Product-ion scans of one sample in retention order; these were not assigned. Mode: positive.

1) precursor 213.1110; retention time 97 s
<pre>
167.0684 = 100
151.0343 = 91
135.0453 = 79
110.1010 = 68
195.0702 = 68
155.1014 = 64
181.0859 = 62
177.1313 = 60
109.0653 = 59
213.1078 = 59
</pre>

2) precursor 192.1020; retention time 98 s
<pre>
192.1003 = 100
167.9784 = 49
159.0630 = 31
128.9519 = 23
173.0818 = 22
160.0725 = 21
125.0982 = 21
169.9880 = 20
114.0661 = 19
170.0450 = 19
</pre>

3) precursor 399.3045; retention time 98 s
<pre>
399.3078 = 100
239.1270 = 23
140.0744 = 19
229.0738 = 19
237.1117 = 18
299.1690 = 18
275.1192 = 17
167.0126 = 15
227.0910 = 15
141.0880 = 15
</pre>

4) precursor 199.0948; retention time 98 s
<pre>
199.0961 = 100
181.0840 = 36
153.0894 = 35
181.1261 = 26
99.0469 = 22
171.0888 = 22
167.0512 = 21
85.0337 = 16
143.1094 = 16
177.0980 = 16
</pre>

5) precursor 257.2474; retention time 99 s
<pre>
257.2498 = 100
233.0512 = 63
221.1519 = 60
168.0857 = 39
239.1458 = 38
200.0912 = 35
85.1034 = 33
180.0921 = 33
175.1193 = 31
248.0913 = 29
</pre>

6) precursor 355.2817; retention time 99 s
<pre>
355.2802 = 100
183.1002 = 67
181.0808 = 43
225.0697 = 38
195.0984 = 24
250.1261 = 21
179.0824 = 20
291.1101 = 20
333.0724 = 20
248.1148 = 19
</pre>

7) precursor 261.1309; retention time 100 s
<pre>
261.1310 = 100
207.1373 = 25
143.1069 = 19
101.0659 = 19
147.0386 = 16
221.0720 = 15
117.0579 = 15
109.1020 = 15
115.0738 = 15
181.0912 = 15
</pre>

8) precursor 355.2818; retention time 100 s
<pre>
355.2791 = 100
195.0977 = 28
183.0995 = 25
199.0885 = 23
157.0858 = 22
208.0596 = 15
197.0824 = 15
186.1122 = 15
151.0406 = 14
297.0658 = 13
</pre>

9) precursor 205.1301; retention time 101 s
<pre>
205.1319 = 100
187.0958 = 90
105.0720 = 68
176.0814 = 39
125.0948 = 35
144.0765 = 35
138.0278 = 35
141.0927 = 34
150.0235 = 34
128.9518 = 33
</pre>

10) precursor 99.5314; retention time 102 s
<pre>
81.0716 = 100
</pre>

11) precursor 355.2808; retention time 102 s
<pre>
355.2814 = 100
183.0988 = 30
199.0955 = 17
195.0947 = 14
181.0858 = 14
197.0847 = 13
183.0590 = 10
114.0894 = 10
293.0976 = 10
353.1111 = 9
</pre>

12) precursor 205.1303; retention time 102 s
<pre>
205.1287 = 100
187.1011 = 31
133.0886 = 23
169.0949 = 22
141.0942 = 21
179.0658 = 20
171.1043 = 20
188.0973 = 19
143.0356 = 18
169.0432 = 18
</pre>

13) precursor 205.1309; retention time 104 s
<pre>
205.1306 = 100
149.0195 = 65
123.0807 = 64
185.0667 = 55
136.0219 = 50
159.0603 = 48
97.0632 = 45
124.0774 = 44
188.0758 = 43
95.0893 = 41
</pre>

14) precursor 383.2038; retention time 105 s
<pre>
223.0940 = 100
183.1011 = 76
225.1115 = 43
223.1310 = 36
255.0769 = 35
204.0871 = 33
263.1279 = 33
271.1370 = 31
280.1140 = 31
381.1828 = 30
</pre>

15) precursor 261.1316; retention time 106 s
<pre>
261.1312 = 100
101.0619 = 22
204.1042 = 20
107.0859 = 20
245.0989 = 19
167.1076 = 19
209.1549 = 18
210.1495 = 18
250.0914 = 18
93.0646 = 18
</pre>

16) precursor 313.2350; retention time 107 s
<pre>
313.2347 = 100
183.0985 = 40
199.0913 = 30
181.0874 = 30
105.0761 = 28
233.1234 = 24
253.1092 = 24
251.0985 = 24
222.0871 = 23
175.0851 = 22
</pre>

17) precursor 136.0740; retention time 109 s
<pre>
136.0724 = 100
134.0399 = 41
133.0520 = 38
117.0257 = 38
97.9939 = 36
93.0685 = 27
107.0498 = 27
109.1000 = 20
126.0494 = 18
122.0354 = 16
</pre>

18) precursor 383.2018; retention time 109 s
<pre>
223.0945 = 100
225.1093 = 74
183.1012 = 73
184.1091 = 34
169.0536 = 23
205.1366 = 22
260.0383 = 22
167.1077 = 22
177.1324 = 22
331.1885 = 21
</pre>

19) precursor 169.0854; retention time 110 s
<pre>
151.0731 = 100
117.0407 = 97
123.0775 = 97
139.9803 = 92
158.0391 = 80
108.0910 = 77
125.0915 = 70
132.0472 = 64
140.9864 = 64
105.9787 = 62
</pre>

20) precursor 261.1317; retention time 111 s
<pre>
261.1305 = 100
143.1092 = 27
225.1214 = 17
173.0602 = 15
132.1020 = 15
103.0723 = 15
127.0737 = 15
184.1592 = 14
149.0632 = 14
148.0576 = 13
</pre>

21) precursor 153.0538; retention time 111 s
<pre>
153.0524 = 100
129.0241 = 22
118.0494 = 21
129.0873 = 21
112.0453 = 20
93.0321 = 20
134.0329 = 19
135.0752 = 18
131.0439 = 18
143.0000 = 18
</pre>

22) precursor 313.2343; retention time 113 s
<pre>
313.2342 = 100
114.0951 = 96
275.2083 = 50
181.0859 = 48
171.0966 = 46
236.1350 = 44
196.0484 = 43
143.1118 = 43
232.0592 = 42
243.2135 = 42
</pre>

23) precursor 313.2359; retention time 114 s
<pre>
313.2344 = 100
183.0968 = 35
199.1362 = 30
173.0942 = 29
151.0333 = 28
162.0884 = 28
114.0979 = 27
181.0779 = 27
183.0575 = 27
157.0889 = 27
</pre>

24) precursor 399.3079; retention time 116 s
<pre>
399.3089 = 100
101.0959 = 86
241.1451 = 50
157.0809 = 45
183.1024 = 40
209.0817 = 36
222.0812 = 34
199.0801 = 33
227.1072 = 33
193.0647 = 33
</pre>

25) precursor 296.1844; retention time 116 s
<pre>
183.0989 = 100
114.0911 = 29
192.0853 = 16
184.1064 = 16
119.0408 = 15
208.0884 = 15
181.0944 = 15
275.2577 = 15
149.0251 = 14
241.0605 = 14
</pre>

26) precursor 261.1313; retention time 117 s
<pre>
261.1305 = 100
87.0455 = 20
166.0557 = 19
137.0609 = 17
227.1676 = 17
125.0982 = 16
171.1070 = 16
143.1070 = 15
179.0744 = 15
151.0944 = 15
</pre>

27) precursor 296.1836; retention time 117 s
<pre>
183.1013 = 100
114.0900 = 49
257.2494 = 30
149.0263 = 27
184.1026 = 25
239.2367 = 24
203.0633 = 23
183.2163 = 20
278.2176 = 20
189.0802 = 19
</pre>

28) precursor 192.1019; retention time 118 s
<pre>
192.1004 = 100
137.0952 = 27
150.9674 = 26
131.0849 = 25
133.0405 = 24
172.0835 = 23
108.9858 = 23
111.9969 = 23
149.9697 = 22
167.9785 = 22
</pre>

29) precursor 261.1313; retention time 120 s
<pre>
261.1321 = 100
138.9895 = 13
143.1095 = 13
225.1490 = 12
198.1135 = 11
117.0945 = 10
142.0530 = 10
125.0975 = 10
181.0511 = 10
227.1820 = 10
</pre>

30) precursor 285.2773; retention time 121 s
<pre>
285.2762 = 100
199.0631 = 47
177.1216 = 39
186.1013 = 33
152.0464 = 31
173.1543 = 31
123.1181 = 31
190.0435 = 31
213.1951 = 31
149.0510 = 30
</pre>

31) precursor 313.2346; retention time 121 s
<pre>
313.2346 = 100
183.1017 = 78
155.1136 = 64
117.0708 = 57
195.0946 = 55
194.0880 = 54
295.1636 = 53
131.0894 = 51
270.3193 = 51
199.0930 = 50
</pre>

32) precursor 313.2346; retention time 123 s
<pre>
313.2352 = 100
193.1585 = 37
249.0425 = 24
221.0868 = 24
191.1221 = 23
183.0972 = 23
140.0367 = 23
135.1191 = 22
174.0685 = 21
294.2252 = 21
</pre>

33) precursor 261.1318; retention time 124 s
<pre>
261.1293 = 100
143.1070 = 25
243.1184 = 22
203.1425 = 18
183.1396 = 17
174.1289 = 16
176.0492 = 16
113.1338 = 14
152.0685 = 14
238.0910 = 14
</pre>

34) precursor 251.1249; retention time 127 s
<pre>
251.1274 = 100
186.0905 = 20
97.0662 = 19
233.0110 = 18
121.1037 = 17
245.9743 = 17
175.9990 = 17
193.0563 = 16
215.1269 = 16
206.9971 = 15
</pre>

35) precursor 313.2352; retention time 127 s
<pre>
313.2360 = 100
233.0990 = 24
183.1012 = 21
149.0600 = 20
211.1632 = 20
149.0277 = 19
240.1630 = 19
159.1155 = 19
143.1022 = 19
201.1019 = 18
</pre>

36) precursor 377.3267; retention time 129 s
<pre>
195.1197 = 100
265.0956 = 64
181.0797 = 61
355.2006 = 61
113.1359 = 51
107.0739 = 45
291.1812 = 44
377.3234 = 44
145.0183 = 42
183.1015 = 39
</pre>

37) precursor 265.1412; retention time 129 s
<pre>
265.1393 = 100
246.0647 = 30
244.7722 = 26
201.0737 = 25
220.9951 = 24
178.0780 = 23
112.0368 = 23
241.0558 = 23
188.0399 = 22
183.1042 = 22
</pre>

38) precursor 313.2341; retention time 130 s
<pre>
313.2343 = 100
183.1000 = 30
247.0636 = 21
278.8245 = 21
181.0162 = 18
189.9585 = 17
251.1330 = 17
137.1301 = 17
99.0435 = 16
141.0869 = 16
</pre>

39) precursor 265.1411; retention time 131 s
<pre>
265.1422 = 100
231.1393 = 22
223.0478 = 16
207.1429 = 16
188.0645 = 15
101.9491 = 15
89.0572 = 15
230.0676 = 15
194.0574 = 14
210.1437 = 14
</pre>

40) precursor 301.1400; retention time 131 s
<pre>
137.0625 = 100
231.0970 = 70
212.0587 = 67
221.1192 = 67
206.1256 = 64
223.1636 = 64
223.1339 = 63
133.0840 = 61
227.1399 = 61
176.1018 = 60
</pre>

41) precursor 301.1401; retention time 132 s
<pre>
301.1442 = 100
99.0455 = 64
183.0972 = 62
137.0616 = 49
265.1463 = 36
153.0531 = 33
267.1581 = 32
219.0989 = 31
231.8622 = 30
237.0430 = 30
</pre>

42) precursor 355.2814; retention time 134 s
<pre>
355.2810 = 100
224.0785 = 27
209.0770 = 22
292.1353 = 20
199.0941 = 20
261.0747 = 19
171.0705 = 18
183.0972 = 18
223.0977 = 18
181.1073 = 18
</pre>

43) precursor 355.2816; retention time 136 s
<pre>
355.2807 = 100
195.0665 = 44
196.0734 = 28
181.0826 = 27
155.1063 = 25
262.0521 = 23
238.1064 = 20
124.0442 = 19
214.0698 = 19
195.0931 = 18
</pre>

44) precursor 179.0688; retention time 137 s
<pre>
179.0695 = 100
155.0667 = 72
119.0539 = 33
167.0820 = 33
133.1060 = 31
169.0511 = 31
139.9662 = 31
163.1202 = 30
162.0809 = 28
163.0771 = 28
</pre>

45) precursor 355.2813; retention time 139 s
<pre>
355.2839 = 100
183.0983 = 49
181.0800 = 33
197.0778 = 26
211.0932 = 25
241.0915 = 18
127.0828 = 16
171.0128 = 16
218.1380 = 16
256.1325 = 16
</pre>

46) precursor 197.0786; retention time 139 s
<pre>
197.0791 = 100
151.0382 = 36
179.0691 = 29
181.0868 = 27
169.0743 = 26
123.0873 = 24
129.1009 = 24
175.0641 = 24
154.1299 = 22
83.0834 = 21
</pre>

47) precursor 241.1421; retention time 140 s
<pre>
109.0667 = 100
155.0655 = 82
189.0911 = 64
241.1418 = 63
218.0577 = 59
162.0656 = 52
163.0767 = 51
225.1139 = 51
139.0739 = 49
182.0953 = 49
</pre>

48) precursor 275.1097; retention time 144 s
<pre>
275.1088 = 100
233.1505 = 29
165.0988 = 26
259.1146 = 25
155.1087 = 21
202.0898 = 19
159.0001 = 19
220.1123 = 19
116.0363 = 18
183.0735 = 18
</pre>

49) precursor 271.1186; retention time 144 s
<pre>
271.1187 = 100
253.1332 = 28
193.0618 = 19
183.1031 = 19
251.1267 = 19
149.0243 = 18
264.1188 = 17
213.0674 = 17
254.1633 = 17
228.1153 = 17
</pre>

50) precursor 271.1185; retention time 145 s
<pre>
271.1183 = 100
228.1104 = 20
219.0989 = 15
237.1356 = 13
147.0747 = 12
253.1429 = 12
170.0812 = 11
137.0963 = 10
125.0987 = 10
123.1204 = 10
</pre>

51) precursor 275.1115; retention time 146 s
<pre>
275.1107 = 100
124.0864 = 13
239.1323 = 13
153.0963 = 11
189.0502 = 10
150.0650 = 10
186.1042 = 10
101.0620 = 10
221.0929 = 10
127.0760 = 9
</pre>

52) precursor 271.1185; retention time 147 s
<pre>
271.1172 = 100
209.0735 = 24
228.1137 = 23
182.1228 = 18
239.1529 = 15
83.0829 = 15
167.0410 = 15
141.0928 = 13
168.9787 = 13
81.0681 = 13
</pre>

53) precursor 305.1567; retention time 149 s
<pre>
305.1573 = 100
238.0801 = 26
220.0672 = 11
169.0452 = 11
137.0610 = 5
127.0374 = 5
138.0637 = 5
161.0471 = 4
287.1189 = 4
127.0781 = 4
</pre>

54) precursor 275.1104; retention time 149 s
<pre>
275.1104 = 100
259.1138 = 10
229.0735 = 10
149.0583 = 10
107.0861 = 8
215.0821 = 8
94.0657 = 8
191.1027 = 8
205.1207 = 8
257.1353 = 8
</pre>

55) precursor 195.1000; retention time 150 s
<pre>
195.1016 = 100
167.1024 = 45
151.0373 = 43
176.0780 = 35
149.0947 = 33
121.0653 = 32
139.0784 = 32
174.0946 = 31
133.1000 = 29
107.0887 = 29
</pre>

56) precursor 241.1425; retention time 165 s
<pre>
241.1411 = 100
149.0230 = 36
207.1379 = 33
135.0786 = 30
207.1002 = 25
109.0652 = 24
183.0997 = 24
181.0478 = 23
205.1208 = 23
165.0925 = 22
</pre>

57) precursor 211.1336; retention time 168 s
<pre>
211.1358 = 100
99.0443 = 73
149.0221 = 67
153.0934 = 64
151.1107 = 52
133.1022 = 43
169.1230 = 43
193.1141 = 43
107.0836 = 40
140.0368 = 35
</pre>

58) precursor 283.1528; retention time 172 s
<pre>
283.1514 = 100
265.1390 = 25
149.0242 = 21
99.0434 = 19
249.1150 = 15
267.0805 = 14
247.1355 = 13
189.1309 = 13
133.0885 = 13
135.0797 = 13
</pre>

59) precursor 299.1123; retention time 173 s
<pre>
265.1374 = 100
185.0765 = 94
209.0836 = 89
257.2448 = 86
268.0732 = 85
193.0497 = 79
263.1364 = 78
251.0961 = 74
215.0480 = 61
192.0768 = 61
</pre>

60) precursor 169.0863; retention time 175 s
<pre>
151.0747 = 100
169.0843 = 96
123.0792 = 85
152.0744 = 72
153.0912 = 72
95.0893 = 58
101.0238 = 54
81.0706 = 52
147.0698 = 45
127.0780 = 44
</pre>

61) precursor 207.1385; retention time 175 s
<pre>
207.1360 = 100
107.0837 = 32
149.0946 = 30
189.1318 = 20
95.0846 = 19
125.0969 = 18
179.0662 = 17
165.1271 = 17
123.0794 = 16
161.1345 = 16
</pre>

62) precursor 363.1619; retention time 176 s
<pre>
363.1628 = 100
305.1555 = 14
179.0689 = 10
345.1314 = 10
183.1035 = 7
259.1124 = 6
347.1666 = 6
345.1636 = 6
271.1155 = 5
167.0506 = 5
</pre>

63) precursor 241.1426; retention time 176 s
<pre>
241.1415 = 100
189.1265 = 27
149.0948 = 26
207.1375 = 24
205.1205 = 22
225.1494 = 22
223.1349 = 21
165.0916 = 20
99.0443 = 19
125.0950 = 16
</pre>

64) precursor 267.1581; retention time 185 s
<pre>
249.1128 = 100
267.1568 = 69
250.1142 = 19
249.1480 = 11
187.0751 = 10
209.1179 = 9
204.0775 = 9
189.0886 = 7
191.1088 = 7
159.0804 = 6
</pre>

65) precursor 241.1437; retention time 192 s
<pre>
99.0452 = 100
207.1372 = 96
145.1011 = 93
205.1201 = 78
241.1403 = 64
125.0942 = 60
223.1329 = 58
147.0744 = 55
179.1039 = 53
163.1127 = 52
</pre>

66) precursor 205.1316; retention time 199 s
<pre>
205.1309 = 100
125.0958 = 11
178.1191 = 11
173.0609 = 9
171.1042 = 8
103.0400 = 8
161.1027 = 7
163.0819 = 7
190.0688 = 7
169.0834 = 6
</pre>

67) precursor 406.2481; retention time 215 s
<pre>
133.0853 = 100
89.0591 = 65
177.1126 = 54
155.0983 = 50
221.1359 = 38
225.1444 = 36
199.1243 = 31
205.1328 = 27
225.1087 = 26
186.1149 = 25
</pre>

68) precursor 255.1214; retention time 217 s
<pre>
255.1206 = 100
149.0566 = 21
237.1468 = 20
194.1228 = 20
109.0678 = 17
239.0894 = 17
137.0649 = 15
101.0599 = 14
119.0950 = 14
99.1227 = 14
</pre>

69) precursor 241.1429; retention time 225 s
<pre>
241.1403 = 100
183.1510 = 93
223.0944 = 66
223.1292 = 62
91.0516 = 57
183.1019 = 55
222.1479 = 49
111.0800 = 46
97.0650 = 46
119.0841 = 42
</pre>

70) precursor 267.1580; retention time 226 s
<pre>
267.1564 = 100
249.1489 = 10
249.1109 = 9
105.0311 = 8
193.0893 = 7
251.1632 = 7
135.0791 = 7
121.1006 = 7
231.1384 = 7
141.0901 = 6
</pre>

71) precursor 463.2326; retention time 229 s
<pre>
283.1646 = 100
373.1782 = 98
307.1690 = 95
349.1802 = 92
463.2281 = 77
107.0482 = 61
187.1120 = 59
308.1707 = 58
109.1025 = 51
217.1229 = 50
</pre>

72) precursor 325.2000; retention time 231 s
<pre>
325.1984 = 100
307.1869 = 81
309.2054 = 71
109.1011 = 58
291.1967 = 54
306.2032 = 54
143.1038 = 50
289.1778 = 47
309.1746 = 47
99.0435 = 47
</pre>

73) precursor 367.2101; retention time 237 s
<pre>
367.2072 = 100
365.1561 = 54
365.1917 = 45
349.1960 = 37
183.1039 = 16
99.0447 = 16
205.1292 = 15
127.1131 = 15
195.0990 = 15
165.0912 = 14
</pre>

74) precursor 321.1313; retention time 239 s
<pre>
321.1290 = 100
303.1575 = 28
127.1132 = 26
319.1489 = 21
175.1085 = 19
163.1176 = 17
137.0626 = 17
93.0666 = 16
285.1530 = 16
123.1226 = 16
</pre>

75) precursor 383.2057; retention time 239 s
<pre>
381.1869 = 100
383.2050 = 68
123.0413 = 65
127.0789 = 60
127.1134 = 46
365.1924 = 44
381.2286 = 41
211.1681 = 41
167.1083 = 36
345.2094 = 36
</pre>

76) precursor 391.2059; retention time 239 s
<pre>
391.2095 = 100
389.2493 = 86
389.1902 = 27
373.1889 = 25
227.1264 = 24
375.2176 = 22
245.1383 = 20
171.0985 = 18
213.1133 = 18
149.0240 = 15
</pre>

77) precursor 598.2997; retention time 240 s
<pre>
184.0730 = 100
598.2985 = 54
185.0771 = 9
307.1686 = 6
595.3391 = 6
579.2934 = 5
267.1568 = 5
225.1432 = 5
279.1967 = 5
199.0605 = 5
</pre>

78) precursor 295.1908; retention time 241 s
<pre>
277.1840 = 100
149.1320 = 71
209.1207 = 65
119.0894 = 48
241.1963 = 48
171.1157 = 47
201.1655 = 47
179.1078 = 44
276.2040 = 43
277.2170 = 41
</pre>

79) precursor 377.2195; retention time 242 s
<pre>
359.2047 = 100
245.1393 = 40
231.1232 = 36
375.1866 = 33
125.0957 = 27
99.0426 = 23
133.0865 = 22
121.0987 = 20
165.0917 = 20
341.1889 = 19
</pre>

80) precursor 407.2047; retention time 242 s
<pre>
407.2053 = 100
251.1241 = 34
405.1922 = 18
405.2173 = 15
137.0991 = 15
183.1034 = 13
165.0954 = 13
177.0863 = 12
201.0900 = 12
207.1350 = 11
</pre>

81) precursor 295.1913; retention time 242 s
<pre>
279.1918 = 100
133.0480 = 91
149.1341 = 87
93.0716 = 80
295.1931 = 78
209.1155 = 77
95.0853 = 74
99.0456 = 68
121.0992 = 66
171.1226 = 66
</pre>

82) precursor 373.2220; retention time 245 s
<pre>
373.2201 = 100
155.1110 = 33
211.1796 = 32
353.2487 = 30
133.0865 = 29
295.1934 = 23
91.0544 = 23
161.0651 = 23
257.1070 = 22
239.1292 = 21
</pre>

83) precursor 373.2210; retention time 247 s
<pre>
373.2195 = 100
337.1960 = 10
209.1131 = 9
285.1138 = 8
113.0944 = 8
163.1151 = 8
125.0581 = 7
193.1249 = 6
283.1735 = 6
339.2215 = 6
</pre>

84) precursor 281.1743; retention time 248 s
<pre>
263.1630 = 100
281.1717 = 94
155.1035 = 77
263.1255 = 70
95.0494 = 63
127.1140 = 63
245.1547 = 63
177.0908 = 56
95.0883 = 53
265.1873 = 48
</pre>

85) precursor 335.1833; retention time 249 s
<pre>
335.1832 = 100
135.0790 = 14
319.2227 = 12
137.0974 = 10
151.0979 = 9
161.0951 = 9
319.1554 = 9
134.0835 = 8
165.1023 = 8
299.1808 = 8
</pre>

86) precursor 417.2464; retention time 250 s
<pre>
417.2446 = 100
149.0618 = 13
191.0698 = 11
399.2010 = 10
167.0692 = 8
99.0465 = 6
263.1194 = 6
263.0860 = 6
169.0871 = 6
205.0884 = 5
</pre>

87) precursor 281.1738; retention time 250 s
<pre>
281.1725 = 100
150.0275 = 34
245.1510 = 25
171.1181 = 24
149.0996 = 23
265.1375 = 21
193.1198 = 21
221.1592 = 19
263.1696 = 19
149.0203 = 18
</pre>

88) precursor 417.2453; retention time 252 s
<pre>
417.2448 = 100
243.1236 = 13
213.1105 = 13
399.1999 = 12
191.0691 = 8
265.1062 = 8
167.0681 = 6
401.2143 = 6
229.1517 = 6
227.1280 = 6
</pre>

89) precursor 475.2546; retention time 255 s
<pre>
149.0593 = 100
475.2581 = 27
439.2268 = 13
457.2411 = 13
189.1266 = 12
105.0338 = 11
223.1324 = 11
267.1554 = 11
171.0992 = 11
459.2260 = 11
</pre>

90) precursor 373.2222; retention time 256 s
<pre>
373.2210 = 100
125.0965 = 41
245.1380 = 39
355.2098 = 38
209.1547 = 30
214.1047 = 27
111.0805 = 27
357.1911 = 25
184.1458 = 24
211.1636 = 24
</pre>

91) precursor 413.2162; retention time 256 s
<pre>
413.2148 = 100
411.1676 = 31
245.1413 = 29
411.2029 = 26
153.0919 = 22
167.1078 = 22
377.2350 = 21
121.0997 = 20
311.2175 = 20
120.0886 = 18
</pre>

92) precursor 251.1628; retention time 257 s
<pre>
251.1643 = 100
143.1094 = 7
233.1560 = 6
233.1973 = 6
239.0369 = 5
119.0929 = 5
163.1151 = 4
174.1132 = 4
139.0809 = 4
219.9710 = 4
</pre>

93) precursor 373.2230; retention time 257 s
<pre>
202.1098 = 100
125.0966 = 82
111.0804 = 76
139.0756 = 67
183.1022 = 66
193.1236 = 64
353.1625 = 60
123.0411 = 58
123.0821 = 58
357.1924 = 58
</pre>

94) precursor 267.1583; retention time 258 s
<pre>
267.1568 = 100
249.1503 = 18
159.1156 = 16
153.0926 = 13
85.0648 = 13
249.1870 = 12
251.1269 = 12
149.1288 = 12
131.0884 = 11
210.1191 = 11
</pre>

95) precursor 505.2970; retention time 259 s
<pre>
505.2973 = 100
227.1297 = 13
503.2915 = 13
485.2422 = 12
151.1109 = 12
120.0908 = 12
503.3414 = 11
469.2438 = 11
207.1048 = 10
503.2647 = 10
</pre>

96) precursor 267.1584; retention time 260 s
<pre>
267.1568 = 100
181.1187 = 29
249.1455 = 21
233.1562 = 20
249.1146 = 19
135.0785 = 19
97.0652 = 18
248.1574 = 18
177.1254 = 17
205.1507 = 16
</pre>

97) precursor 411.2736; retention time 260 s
<pre>
409.2522 = 100
409.2198 = 70
125.0962 = 68
227.1258 = 65
85.0648 = 63
391.2449 = 50
153.0891 = 50
223.1014 = 47
149.1312 = 47
107.0882 = 44
</pre>

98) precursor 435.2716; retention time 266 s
<pre>
435.2715 = 100
401.2167 = 16
231.1221 = 9
433.2176 = 8
227.1277 = 8
433.2575 = 8
383.2061 = 8
415.2405 = 6
245.1393 = 6
402.2140 = 5
</pre>

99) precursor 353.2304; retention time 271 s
<pre>
353.2305 = 100
351.2136 = 30
235.1334 = 11
351.2753 = 8
289.1752 = 7
153.0902 = 7
319.1903 = 7
309.2075 = 6
207.1003 = 5
333.2611 = 5
</pre>

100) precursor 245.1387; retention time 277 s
<pre>
245.1382 = 100
125.0959 = 40
172.0988 = 39
167.1404 = 28
201.1274 = 26
185.1527 = 23
227.1293 = 22
157.1258 = 21
201.1641 = 18
189.1107 = 18
</pre>

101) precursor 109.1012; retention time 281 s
<pre>
109.1018 = 100
107.0456 = 18
</pre>

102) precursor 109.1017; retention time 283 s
<pre>
109.1029 = 100
93.0724 = 22
106.0688 = 13
</pre>

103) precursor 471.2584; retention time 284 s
<pre>
471.2573 = 100
181.1233 = 84
107.0861 = 81
455.2277 = 68
125.0953 = 67
227.1311 = 67
469.2585 = 63
469.1808 = 62
453.2509 = 59
451.2611 = 57
</pre>

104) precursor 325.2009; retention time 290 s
<pre>
291.1973 = 100
107.0835 = 81
325.1979 = 79
323.1869 = 76
307.1902 = 76
97.0636 = 67
167.1069 = 64
309.2058 = 57
178.0613 = 51
273.1925 = 47
</pre>

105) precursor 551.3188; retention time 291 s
<pre>
551.3192 = 100
549.3043 = 38
290.2121 = 26
533.3134 = 25
535.3180 = 19
548.2873 = 17
549.3654 = 17
335.1860 = 15
104.1078 = 14
184.0730 = 14
</pre>

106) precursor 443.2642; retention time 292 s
<pre>
253.1416 = 100
425.2560 = 94
441.2338 = 93
283.1561 = 83
391.2526 = 70
427.2322 = 68
163.1134 = 68
217.1453 = 62
227.1282 = 52
125.0989 = 49
</pre>

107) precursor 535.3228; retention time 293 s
<pre>
535.3210 = 100
533.3069 = 36
309.1519 = 12
337.1969 = 12
333.2004 = 12
351.2102 = 11
335.1886 = 9
177.0576 = 9
184.0759 = 8
227.1245 = 8
</pre>

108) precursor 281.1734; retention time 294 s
<pre>
281.1705 = 100
263.1637 = 87
193.0886 = 75
219.1814 = 67
263.1264 = 62
149.0245 = 58
265.1450 = 57
97.0652 = 50
151.0753 = 48
222.1345 = 39
</pre>

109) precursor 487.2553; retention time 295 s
<pre>
469.2403 = 100
227.1303 = 98
245.1426 = 92
125.0988 = 55
471.3471 = 46
471.2596 = 46
305.1411 = 45
123.0852 = 43
485.2903 = 41
201.0951 = 40
</pre>

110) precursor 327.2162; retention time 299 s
<pre>
291.1955 = 100
125.0959 = 98
273.1860 = 83
109.1020 = 83
99.0436 = 70
263.2093 = 67
309.2082 = 60
171.1049 = 59
275.2017 = 57
325.2008 = 56
</pre>

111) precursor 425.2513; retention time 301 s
<pre>
425.2504 = 100
423.2357 = 45
233.1515 = 40
123.0807 = 40
407.2870 = 40
279.1612 = 38
133.0966 = 36
111.0788 = 36
259.1222 = 34
153.0916 = 32
</pre>

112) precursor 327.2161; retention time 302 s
<pre>
327.2120 = 100
291.1966 = 48
121.1022 = 39
213.1106 = 37
99.0792 = 30
265.1812 = 30
309.2061 = 30
325.1935 = 30
311.2212 = 29
189.1217 = 27
</pre>

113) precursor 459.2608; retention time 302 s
<pre>
253.1447 = 100
245.1378 = 94
227.1280 = 83
271.1544 = 73
441.2493 = 54
423.2732 = 48
423.2357 = 46
457.2449 = 42
441.3058 = 33
227.1581 = 31
</pre>

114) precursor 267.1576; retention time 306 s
<pre>
267.1573 = 100
249.1497 = 14
133.1013 = 11
93.0762 = 11
249.2057 = 11
125.0615 = 10
251.1677 = 10
225.1461 = 10
249.1837 = 10
113.0577 = 10
</pre>

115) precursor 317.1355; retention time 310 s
<pre>
317.1360 = 100
281.2437 = 11
95.0854 = 8
127.0714 = 7
133.1039 = 7
167.1024 = 6
297.2473 = 6
260.1278 = 6
205.1421 = 6
233.0837 = 6
</pre>

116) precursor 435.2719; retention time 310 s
<pre>
435.2711 = 100
433.2540 = 91
417.2614 = 20
133.0996 = 17
179.1035 = 13
85.0666 = 13
195.0974 = 12
179.0689 = 11
416.2697 = 10
251.1236 = 9
</pre>

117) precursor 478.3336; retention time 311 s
<pre>
478.3345 = 100
125.0958 = 46
475.2654 = 44
461.3200 = 41
316.2858 = 31
441.2528 = 31
211.1341 = 31
476.2747 = 31
445.2946 = 30
141.0926 = 28
</pre>

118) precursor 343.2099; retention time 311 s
<pre>
343.2068 = 100
240.2299 = 41
325.1977 = 32
151.0772 = 29
137.0958 = 28
125.0981 = 25
307.2329 = 24
163.1130 = 24
95.0854 = 22
295.2251 = 20
</pre>

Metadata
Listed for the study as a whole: Homo sapiens, environmental samples
Acquired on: maXis
Preparation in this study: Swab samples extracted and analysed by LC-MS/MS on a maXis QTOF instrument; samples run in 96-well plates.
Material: house wall surface
Study: Amazon skin and environmental samples
Accession: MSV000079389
